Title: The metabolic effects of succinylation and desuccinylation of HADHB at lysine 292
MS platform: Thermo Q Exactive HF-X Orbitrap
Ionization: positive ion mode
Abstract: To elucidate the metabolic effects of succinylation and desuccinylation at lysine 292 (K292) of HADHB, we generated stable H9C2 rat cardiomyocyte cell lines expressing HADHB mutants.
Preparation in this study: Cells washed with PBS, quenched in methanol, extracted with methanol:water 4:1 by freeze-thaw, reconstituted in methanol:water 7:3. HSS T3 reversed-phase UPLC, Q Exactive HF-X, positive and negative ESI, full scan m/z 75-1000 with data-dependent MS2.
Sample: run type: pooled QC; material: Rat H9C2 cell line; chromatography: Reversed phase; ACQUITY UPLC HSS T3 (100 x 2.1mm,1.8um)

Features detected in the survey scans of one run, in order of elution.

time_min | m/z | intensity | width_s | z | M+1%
0.16 | 215.9945 | 1.0e6 | 6 | - | -
0.23 | 111.5413 | 7.6e5 | 8 | - | -
0.24 | 80.0500 | 9.1e6 | 5 | - | -
0.26 | 116.5244 | 7.3e5 | 18 | - | -
0.28 | 85.0765 | 2.6e6 | 4 | - | -
0.28 | 101.0715 | 1.6e6 | 3 | - | -
0.28 | 109.9790 | 8.1e5 | 26 | - | -
0.28 | 111.9687 | 7.2e5 | 7 | - | -
0.29 | 684.1979 | 8.8e5 | 27 | - | -
0.31 | 94.5460 | 7.3e5 | 5 | - | -
0.37 | 81.5217 | 6.7e6 | 5 | - | -
0.37 | 131.5338 | 7.2e5 | 7 | - | -
0.39 | 521.1347 | 8.1e5 | 21 | - | -
0.42 | 215.9918 | 9.6e5 | 9 | - | -
0.44 | 80.0500 | 8.8e6 | 14 | - | -
0.58 | 124.5480 | 9.0e5 | 3 | - | -
0.59 | 132.0771 | 8.0e6 | 5 | - | -
0.59 | 184.0460 | 7.6e6 | 5 | - | -
0.59 | 142.0352 | 6.8e6 | 5 | - | -
0.59 | 94.5462 | 6.1e6 | 5 | - | -
0.59 | 95.0444 | 6.1e6 | 6 | - | -
0.59 | 100.0249 | 4.0e6 | 5 | - | -
0.59 | 83.5364 | 3.9e6 | 6 | - | -
0.59 | 124.0243 | 3.9e6 | 5 | - | -
0.59 | 377.6752 | 3.5e6 | 3 | - | -
0.59 | 225.0719 | 3.1e6 | 5 | - | -
0.59 | 83.0380 | 2.8e6 | 5 | - | -
0.59 | 251.1600 | 2.7e6 | 7 | - | -
0.59 | 82.0144 | 2.4e6 | 5 | - | -
0.59 | 141.0507 | 2.4e6 | 4 | - | -
0.59 | 164.0663 | 2.3e6 | 5 | - | -
0.59 | 125.0381 | 2.3e6 | 5 | - | -
0.59 | 199.9989 | 2.0e6 | 5 | - | -
0.59 | 158.7847 | 1.9e6 | 4 | - | -
0.59 | 202.0559 | 1.7e6 | 5 | - | -
0.59 | 158.1654 | 1.3e6 | 5 | - | -
0.59 | 91.5428 | 1.0e6 | 5 | - | -
0.59 | 206.0782 | 1.0e6 | 5 | - | -
0.59 | 144.0322 | 1.0e6 | 3 | - | -
0.59 | 138.1077 | 9.4e5 | 5 | - | -
0.59 | 117.0787 | 8.9e5 | 4 | - | -
0.59 | 111.5192 | 8.0e5 | 7 | - | -
0.59 | 96.9224 | 7.8e5 | 12 | - | -
0.61 | 200.7657 | 5.2e6 | 6 | - | -
0.61 | 343.1443 | 3.5e6 | 5 | - | -
0.61 | 458.7050 | 3.3e6 | 5 | 2 | 37
0.61 | 306.1371 | 3.1e6 | 5 | - | -
0.61 | 109.5974 | 1.4e6 | 4 | - | -
0.61 | 168.4442 | 1.4e6 | 3 | - | -
0.61 | 391.6737 | 9.3e5 | 3 | - | -
0.61 | 98.0970 | 9.1e5 | 5 | - | -
0.62 | 205.4382 | 6.4e6 | 6 | - | -
0.62 | 360.9564 | 6.2e6 | 3 | - | -
0.62 | 247.0036 | 4.3e6 | 4 | - | -
0.62 | 307.6529 | 2.1e6 | 5 | - | -
0.62 | 145.6074 | 2.1e6 | 5 | - | -
0.63 | 140.0682 | 4.5e6 | 6 | - | -
0.63 | 135.0026 | 4.2e6 | 5 | - | -
0.63 | 299.0092 | 3.2e6 | 3 | - | -
0.63 | 490.9622 | 3.1e6 | 6 | - | -
0.63 | 263.1463 | 2.6e6 | 7 | - | -
0.63 | 411.0105 | 2.2e6 | 3 | - | -
0.63 | 572.9684 | 2.2e6 | 4 | - | -
0.63 | 493.0106 | 2.2e6 | 4 | - | -
0.63 | 228.9842 | 1.7e6 | 3 | - | -
0.64 | 239.0894 | 4.1e6 | 5 | - | -
0.64 | 664.9961 | 2.6e6 | 3 | - | -
0.64 | 132.9870 | 1.9e6 | 4 | - | -
0.64 | 181.0832 | 1.8e6 | 6 | - | -
0.64 | 174.0138 | 1.7e6 | 6 | - | -
0.64 | 309.1649 | 1.6e6 | 3 | - | -
0.66 | 597.5158 | 9.7e6 | 2 | - | -
0.66 | 191.0761 | 9.2e6 | 4 | - | -
0.66 | 254.9825 | 8.0e6 | 4 | - | -
0.66 | 239.1618 | 7.7e6 | 11 | - | -
0.66 | 687.0033 | 5.7e6 | 2 | - | -
0.66 | 355.0847 | 5.3e6 | 4 | - | -
0.66 | 519.0914 | 5.1e6 | 3 | - | -
0.66 | 75.4444 | 5.0e6 | 2 | - | -
0.66 | 556.5106 | 4.7e6 | 2 | - | -
0.66 | 108.2484 | 3.9e6 | 3 | - | -
0.66 | 87.7484 | 3.9e6 | 4 | - | -
0.66 | 84.5555 | 3.5e6 | 2 | - | -
0.66 | 128.7483 | 3.5e6 | 4 | - | -
0.66 | 177.0612 | 3.5e6 | 3 | - | -
0.66 | 195.0996 | 3.3e6 | 6 | - | -
0.66 | 336.9859 | 3.0e6 | 4 | - | -
0.66 | 273.0807 | 3.0e6 | 3 | - | -
0.66 | 75.4471 | 2.8e6 | 3 | - | -
0.66 | 156.0420 | 2.8e6 | 4 | - | -
0.66 | 418.9890 | 2.7e6 | 4 | - | -
0.66 | 108.2530 | 2.7e6 | 4 | - | -
0.66 | 325.1613 | 2.5e6 | 5 | - | -
0.66 | 309.2043 | 2.4e6 | 7 | - | -
0.66 | 128.7543 | 2.3e6 | 3 | - | -
0.66 | 147.0028 | 2.3e6 | 4 | - | -
0.66 | 228.1287 | 2.0e6 | 7 | - | -
0.66 | 308.2187 | 1.9e6 | 5 | - | -
0.66 | 251.1261 | 1.9e6 | 6 | - | -
0.66 | 165.0889 | 1.5e6 | 8 | - | -
0.66 | 441.2968 | 1.5e6 | 5 | - | -
0.67 | 125.0210 | 9.0e6 | 7 | - | -
0.67 | 169.0951 | 8.0e6 | 4 | - | -
0.67 | 156.0766 | 8.0e6 | 6 | - | -
0.67 | 467.1026 | 6.2e6 | 6 | 1 | 41
0.67 | 348.9903 | 5.6e6 | 7 | - | -
0.67 | 133.0972 | 5.3e6 | 6 | - | -
0.67 | 290.0860 | 3.9e6 | 6 | - | -
0.67 | 191.1044 | 3.4e6 | 22 | - | -
0.67 | 155.0792 | 3.3e6 | 5 | - | -
0.67 | 183.0624 | 3.2e6 | 8 | - | -
0.67 | 541.1232 | 3.0e6 | 6 | 1 | 48
0.67 | 165.0135 | 2.5e6 | 4 | - | -
0.67 | 237.1464 | 2.4e6 | 22 | - | -
0.67 | 148.1160 | 2.2e6 | 6 | - | -
0.67 | 197.0785 | 2.1e6 | 8 | - | -
0.67 | 193.0838 | 1.4e6 | 5 | - | -
0.68 | 152.0321 | 3.8e6 | 22 | - | -
0.68 | 215.2229 | 2.9e6 | 7 | - | -
0.68 | 357.2609 | 2.4e6 | 7 | - | -
0.68 | 178.0590 | 2.2e6 | 11 | - | -
0.68 | 171.0633 | 1.4e6 | 5 | - | -
0.68 | 169.0469 | 1.3e6 | 7 | - | -
0.69 | 326.9574 | 9.0e6 | 3 | - | -
0.69 | 408.9603 | 5.8e6 | 5 | - | -
0.69 | 124.9377 | 4.0e6 | 2 | - | -
0.71 | 304.8273 | 8.3e6 | 2 | - | -
0.71 | 238.8637 | 6.1e6 | 14 | - | -
0.71 | 284.9060 | 5.3e6 | 2 | - | -
0.71 | 202.9034 | 4.9e6 | 7 | - | -
0.72 | 454.7192 | 9.9e6 | 5 | - | -
0.72 | 400.7566 | 9.6e6 | 7 | - | -
0.72 | 228.0363 | 7.3e6 | 6 | - | -
0.72 | 296.8214 | 6.3e6 | 13 | - | -
0.72 | 460.7141 | 4.5e6 | 7 | - | -
0.72 | 320.8191 | 4.0e6 | 6 | - | -
0.72 | 262.8598 | 4.0e6 | 6 | - | -
0.72 | 416.7317 | 2.8e6 | 13 | - | -
0.72 | 216.8811 | 1.7e6 | 13 | - | -
0.73 | 452.7420 | 9.0e6 | 13 | - | -
0.73 | 570.6516 | 8.8e6 | 4 | - | -
0.73 | 688.5610 | 8.4e6 | 5 | - | -
0.73 | 432.7420 | 6.2e6 | 6 | - | -
0.73 | 378.7772 | 6.0e6 | 6 | - | -
0.73 | 518.6730 | 6.0e6 | 6 | - | -
0.73 | 280.0926 | 5.9e6 | 6 | - | -
0.73 | 692.5512 | 5.7e6 | 4 | - | -
0.73 | 576.6294 | 5.6e6 | 7 | - | -
0.73 | 356.7734 | 5.4e6 | 13 | - | -
0.73 | 354.7775 | 5.1e6 | 6 | - | -
0.73 | 648.5714 | 5.0e6 | 5 | - | -
0.73 | 706.5249 | 4.9e6 | 4 | - | -
0.73 | 179.9334 | 4.8e6 | 13 | - | -
0.73 | 474.6907 | 4.4e6 | 6 | - | -
0.73 | 864.4240 | 3.6e6 | 4 | - | -
0.73 | 178.9454 | 2.6e6 | 14 | - | -
0.73 | 752.5033 | 2.1e6 | 3 | - | -
0.73 | 266.0110 | 1.4e6 | 4 | - | -
0.74 | 450.6656 | 9.8e6 | 4 | - | -
0.74 | 664.5269 | 9.6e6 | 4 | - | -
0.74 | 566.5829 | 9.5e6 | 4 | - | -
0.74 | 508.6263 | 9.4e6 | 4 | - | -
0.74 | 666.5256 | 9.2e6 | 4 | - | -
0.74 | 398.7823 | 8.9e6 | 3 | - | -
0.74 | 392.7066 | 8.5e6 | 4 | - | -
0.74 | 562.5855 | 8.4e6 | 4 | - | -
0.74 | 780.4483 | 8.2e6 | 4 | - | -
0.74 | 622.5398 | 8.1e6 | 4 | - | -
0.74 | 156.8776 | 7.4e6 | 6 | - | -
0.74 | 436.6882 | 7.4e6 | 4 | - | -
0.74 | 494.6481 | 7.3e6 | 4 | - | -
0.74 | 444.6719 | 7.2e6 | 4 | - | -
0.74 | 624.5363 | 7.0e6 | 4 | - | -
0.74 | 682.5018 | 6.5e6 | 4 | - | -
0.74 | 620.5414 | 6.4e6 | 4 | - | -
0.74 | 784.4370 | 6.0e6 | 4 | - | -
0.74 | 668.5187 | 5.8e6 | 4 | - | -
0.74 | 276.7883 | 5.7e6 | 4 | - | -
0.74 | 590.6123 | 5.5e6 | 6 | - | -
0.74 | 334.7479 | 5.4e6 | 4 | - | -
0.74 | 510.7005 | 5.4e6 | 13 | - | -
0.74 | 544.6177 | 5.3e6 | 4 | - | -
0.74 | 680.5058 | 5.3e6 | 4 | - | -
0.74 | 722.4861 | 5.1e6 | 4 | - | -
0.74 | 378.7299 | 4.9e6 | 4 | - | -
0.74 | 264.0144 | 4.9e6 | 6 | - | -
0.74 | 704.5346 | 4.8e6 | 5 | - | -
0.74 | 626.5328 | 4.7e6 | 4 | - | -
0.74 | 470.7150 | 4.6e6 | 12 | - | -
0.74 | 724.4809 | 4.5e6 | 3 | - | -
0.74 | 410.7580 | 4.4e6 | 14 | - | -
0.74 | 708.5242 | 4.3e6 | 4 | - | -
0.74 | 532.6477 | 4.3e6 | 7 | - | -
0.74 | 502.6330 | 4.3e6 | 4 | - | -
0.74 | 510.6207 | 4.1e6 | 4 | - | -
0.74 | 586.6310 | 4.0e6 | 4 | - | -
0.74 | 764.4912 | 4.0e6 | 4 | - | -
0.74 | 394.7031 | 4.0e6 | 3 | - | -
0.74 | 602.5720 | 3.5e6 | 4 | - | -
0.74 | 644.5860 | 3.4e6 | 4 | - | -
0.74 | 181.9299 | 3.4e6 | 13 | - | -
0.74 | 464.6417 | 3.4e6 | 3 | - | -
0.74 | 684.4963 | 3.4e6 | 3 | - | -
0.74 | 762.4965 | 3.3e6 | 4 | - | -
0.74 | 452.6618 | 3.3e6 | 4 | - | -
0.74 | 650.5629 | 3.1e6 | 5 | - | -
0.74 | 100.9173 | 3.1e6 | 7 | - | -
0.74 | 320.7697 | 3.0e6 | 4 | - | -
0.74 | 392.7519 | 2.7e6 | 13 | - | -
0.74 | 412.7355 | 2.4e6 | 4 | - | -
0.74 | 403.8175 | 2.2e6 | 5 | - | -
0.74 | 290.7671 | 2.1e6 | 3 | - | -
0.74 | 702.5410 | 2.1e6 | 4 | - | -
0.74 | 348.7247 | 2.0e6 | 4 | - | -
0.74 | 346.7269 | 1.9e6 | 4 | - | -
0.74 | 763.5142 | 1.5e6 | 3 | - | -
0.76 | 341.0284 | 8.1e6 | 4 | - | -
0.76 | 782.4414 | 7.9e6 | 4 | - | -
0.76 | 216.8335 | 7.6e6 | 4 | - | -
0.76 | 398.9876 | 7.5e6 | 5 | - | -
0.76 | 552.6061 | 7.1e6 | 4 | - | -
0.76 | 610.5600 | 6.8e6 | 4 | - | -
0.76 | 530.6526 | 6.5e6 | 4 | - | -
0.76 | 798.4109 | 6.3e6 | 4 | - | -
0.76 | 472.6962 | 5.7e6 | 7 | - | -
0.76 | 299.0432 | 5.6e6 | 4 | - | -
0.76 | 528.6748 | 5.6e6 | 11 | - | -
0.76 | 114.8934 | 5.6e6 | 4 | - | -
0.76 | 285.9964 | 5.6e6 | 7 | - | -
0.76 | 796.4159 | 5.5e6 | 4 | - | -
0.76 | 458.9429 | 4.8e6 | 4 | - | -
0.76 | 274.8386 | 4.7e6 | 7 | - | -
0.76 | 800.4097 | 4.7e6 | 3 | - | -
0.76 | 516.9018 | 4.5e6 | 4 | - | -
0.76 | 400.9839 | 4.2e6 | 5 | - | -
0.76 | 227.9441 | 4.2e6 | 7 | - | -
0.76 | 574.8577 | 3.9e6 | 4 | - | -
0.76 | 568.5787 | 3.8e6 | 4 | - | -
0.76 | 285.9030 | 3.7e6 | 8 | - | -
0.76 | 288.7680 | 3.2e6 | 4 | - | -
0.76 | 450.7114 | 3.2e6 | 4 | - | -
0.76 | 332.7971 | 3.1e6 | 11 | - | -
0.76 | 468.7167 | 3.1e6 | 13 | - | -
0.76 | 286.7716 | 3.1e6 | 3 | - | -
0.76 | 592.6067 | 3.0e6 | 4 | - | -
0.76 | 379.0024 | 2.8e6 | 4 | - | -
0.76 | 343.0250 | 2.7e6 | 4 | - | -
0.76 | 345.8586 | 2.7e6 | 7 | - | -
0.76 | 414.7548 | 2.7e6 | 13 | - | -
0.76 | 334.7943 | 2.7e6 | 13 | - | -
0.76 | 198.0853 | 2.7e6 | 3 | - | -
0.76 | 554.5988 | 2.6e6 | 3 | - | -
0.76 | 496.6440 | 2.5e6 | 4 | - | -
0.76 | 343.8617 | 2.5e6 | 14 | - | -
0.76 | 461.7745 | 2.4e6 | 4 | - | -
0.76 | 802.4110 | 2.3e6 | 3 | - | -
0.76 | 302.1146 | 2.3e6 | 6 | - | -
0.76 | 632.8188 | 2.3e6 | 4 | - | -
0.76 | 634.8144 | 2.2e6 | 4 | - | -
0.76 | 401.8202 | 1.9e6 | 6 | - | -
0.76 | 168.9637 | 1.9e6 | 4 | - | -
0.76 | 158.8748 | 1.8e6 | 4 | - | -
0.76 | 526.6764 | 1.7e6 | 13 | - | -
0.76 | 288.0584 | 1.7e6 | 7 | - | -
0.76 | 287.9928 | 1.7e6 | 6 | - | -
0.76 | 397.8604 | 1.5e6 | 4 | - | -
0.77 | 271.9654 | 8.9e6 | 13 | - | -
0.77 | 219.0264 | 7.1e6 | 4 | - | -
0.77 | 436.7364 | 5.9e6 | 6 | - | -
0.77 | 588.6143 | 5.7e6 | 4 | - | -
0.77 | 456.9442 | 5.4e6 | 4 | - | -
0.77 | 329.9238 | 5.2e6 | 6 | - | -
0.77 | 170.0421 | 4.4e6 | 4 | - | -
0.77 | 414.7339 | 4.4e6 | 6 | - | -
0.77 | 377.0062 | 3.7e6 | 4 | - | -
0.77 | 221.9878 | 3.6e6 | 9 | - | -
0.77 | 142.0478 | 3.5e6 | 5 | - | -
0.77 | 389.8794 | 3.5e6 | 6 | - | -
0.77 | 276.8359 | 3.5e6 | 7 | - | -
0.77 | 447.8383 | 3.2e6 | 8 | - | -
0.77 | 445.8421 | 3.1e6 | 6 | - | -
0.77 | 505.7987 | 3.0e6 | 6 | - | -
0.77 | 387.8821 | 3.0e6 | 5 | - | -
0.77 | 331.9207 | 2.7e6 | 12 | - | -
0.77 | 287.9005 | 2.7e6 | 12 | - | -
0.77 | 318.9702 | 2.6e6 | 3 | - | -
0.77 | 339.9020 | 2.4e6 | 4 | - | -
0.77 | 337.9051 | 2.3e6 | 6 | - | -
0.77 | 279.9466 | 2.3e6 | 11 | - | -
0.77 | 452.7100 | 2.2e6 | 4 | - | -
0.77 | 449.8339 | 2.1e6 | 3 | - | -
0.77 | 122.0715 | 1.9e6 | 3 | - | -
0.77 | 281.9437 | 1.8e6 | 5 | - | -
0.77 | 364.9166 | 1.7e6 | 4 | - | -
0.77 | 358.7728 | 1.7e6 | 13 | - | -
0.77 | 366.9116 | 1.4e6 | 4 | - | -
0.77 | 229.9409 | 1.4e6 | 7 | - | -
0.77 | 207.0584 | 1.4e6 | 6 | - | -
0.78 | 176.0412 | 9.4e6 | 4 | - | -
0.78 | 214.0059 | 8.7e6 | 8 | - | -
0.78 | 114.0664 | 8.4e6 | 3 | - | -
0.78 | 170.0325 | 6.4e6 | 4 | - | -
0.78 | 265.1117 | 5.9e6 | 3 | - | -
0.78 | 249.9831 | 3.3e6 | 5 | - | -
0.78 | 350.9862 | 3.3e6 | 6 | - | -
0.78 | 273.9625 | 3.1e6 | 8 | - | -
0.78 | 111.0534 | 2.5e6 | 22 | - | -
0.78 | 343.9546 | 1.5e6 | 7 | - | -
0.78 | 185.0419 | 1.5e6 | 19 | - | -
0.79 | 132.9871 | 9.3e6 | 4 | - | -
0.79 | 352.0551 | 8.0e6 | 3 | - | -
0.79 | 374.0376 | 7.9e6 | 3 | - | -
0.79 | 231.9718 | 7.4e6 | 3 | - | -
0.79 | 182.0810 | 6.1e6 | 3 | - | -
0.79 | 226.0455 | 5.5e6 | 3 | - | -
0.79 | 241.0236 | 4.1e6 | 3 | - | -
0.79 | 431.9946 | 4.0e6 | 3 | - | -
0.79 | 218.1384 | 3.8e6 | 4 | - | -
0.79 | 159.0274 | 3.7e6 | 14 | - | -
0.79 | 244.0794 | 3.2e6 | 7 | - | -
0.79 | 206.0401 | 2.7e6 | 3 | - | -
0.79 | 156.9637 | 2.5e6 | 14 | - | -
0.79 | 254.9999 | 2.3e6 | 3 | - | -
0.79 | 333.9647 | 1.5e6 | 6 | - | -
0.79 | 401.9145 | 1.4e6 | 5 | - | -
0.81 | 153.0770 | 9.1e6 | 6 | - | -
0.81 | 296.8402 | 7.7e6 | 11 | - | -
0.81 | 197.0407 | 7.6e6 | 4 | - | -
0.81 | 86.0969 | 7.4e6 | 4 | - | -
0.81 | 129.0522 | 5.4e6 | 13 | - | -
0.81 | 156.0629 | 3.9e6 | 3 | - | -
0.81 | 194.0218 | 3.2e6 | 3 | - | -
0.81 | 150.0584 | 3.1e6 | 4 | - | -
0.81 | 201.0888 | 2.8e6 | 16 | - | -
0.81 | 656.6441 | 2.7e6 | 5 | - | -
0.81 | 180.9221 | 2.5e6 | 9 | - | -
0.81 | 342.8199 | 2.4e6 | 13 | - | -
0.81 | 207.9727 | 2.2e6 | 19 | - | -
0.81 | 234.0239 | 2.0e6 | 4 | - | -
0.81 | 770.5723 | 1.7e6 | 11 | - | -
0.82 | 224.9033 | 9.3e6 | 10 | - | -
0.82 | 123.9718 | 6.9e6 | 14 | - | -
0.82 | 594.7042 | 5.7e6 | 11 | - | -
0.82 | 178.9246 | 5.6e6 | 7 | - | -
0.82 | 183.1100 | 5.3e6 | 4 | - | -
0.82 | 534.7478 | 4.6e6 | 9 | - | -
0.82 | 436.8022 | 4.4e6 | 5 | - | -
0.82 | 376.8451 | 3.8e6 | 5 | - | -
0.82 | 558.7935 | 3.7e6 | 4 | - | -
0.82 | 306.9553 | 3.7e6 | 7 | - | -
0.82 | 494.7635 | 3.6e6 | 6 | - | -
0.82 | 620.7430 | 3.2e6 | 8 | - | -
0.82 | 378.8448 | 3.2e6 | 5 | - | -
0.82 | 552.7185 | 2.8e6 | 8 | - | -
0.82 | 214.0245 | 2.3e6 | 3 | - | -
0.82 | 93.1408 | 2.2e6 | 4 | - | -
0.82 | 492.7635 | 2.0e6 | 9 | - | -
0.82 | 496.7545 | 2.0e6 | 7 | - | -
0.82 | 768.5784 | 2.0e6 | 7 | - | -
0.82 | 518.8054 | 1.9e6 | 4 | - | -
0.82 | 578.6792 | 1.4e6 | 10 | - | -
0.83 | 384.9164 | 9.7e6 | 4 | - | -
0.83 | 304.8902 | 9.2e6 | 6 | - | -
0.83 | 202.9698 | 9.2e6 | 4 | - | -
0.83 | 299.0101 | 8.0e6 | 4 | - | -
0.83 | 536.7474 | 7.7e6 | 9 | - | -
0.83 | 217.0066 | 7.5e6 | 4 | - | -
0.83 | 476.7887 | 7.4e6 | 10 | - | -
0.83 | 274.9642 | 7.2e6 | 5 | - | -
0.83 | 502.8299 | 7.2e6 | 4 | - | -
0.83 | 444.8757 | 7.2e6 | 4 | - | -
0.83 | 408.9602 | 6.3e6 | 4 | - | -
0.83 | 422.8231 | 6.0e6 | 9 | - | -
0.83 | 560.7880 | 6.0e6 | 5 | - | -
0.83 | 386.9168 | 6.0e6 | 4 | - | -
0.83 | 351.0029 | 5.9e6 | 3 | - | -
0.83 | 173.0785 | 5.7e6 | 7 | - | -
0.83 | 262.9252 | 5.5e6 | 4 | - | -
0.83 | 318.8877 | 5.3e6 | 6 | - | -
0.83 | 538.7467 | 5.1e6 | 7 | - | -
0.83 | 466.9196 | 5.0e6 | 4 | - | -
0.83 | 500.8346 | 5.0e6 | 4 | - | -
0.83 | 618.7471 | 4.9e6 | 4 | - | -
0.83 | 332.9243 | 4.2e6 | 5 | - | -
0.83 | 524.8787 | 3.9e6 | 2 | - | -
0.83 | 364.8670 | 3.9e6 | 10 | - | -
0.83 | 284.9712 | 3.9e6 | 4 | - | -
0.83 | 328.9557 | 3.7e6 | 4 | - | -
0.83 | 562.7908 | 3.7e6 | 4 | - | -
0.83 | 79.9904 | 3.4e6 | 11 | - | -
0.83 | 678.7021 | 3.3e6 | 3 | - | -
0.83 | 434.8029 | 3.3e6 | 7 | - | -
0.83 | 320.8836 | 3.1e6 | 5 | - | -
0.83 | 326.8742 | 3.1e6 | 4 | - | -
0.83 | 526.8711 | 2.7e6 | 4 | - | -
0.83 | 276.9613 | 2.5e6 | 4 | - | -
0.83 | 362.8484 | 2.4e6 | 7 | - | -
0.83 | 616.7513 | 2.4e6 | 3 | - | -
0.83 | 334.9215 | 2.0e6 | 4 | - | -
0.83 | 240.8780 | 1.9e6 | 14 | - | -
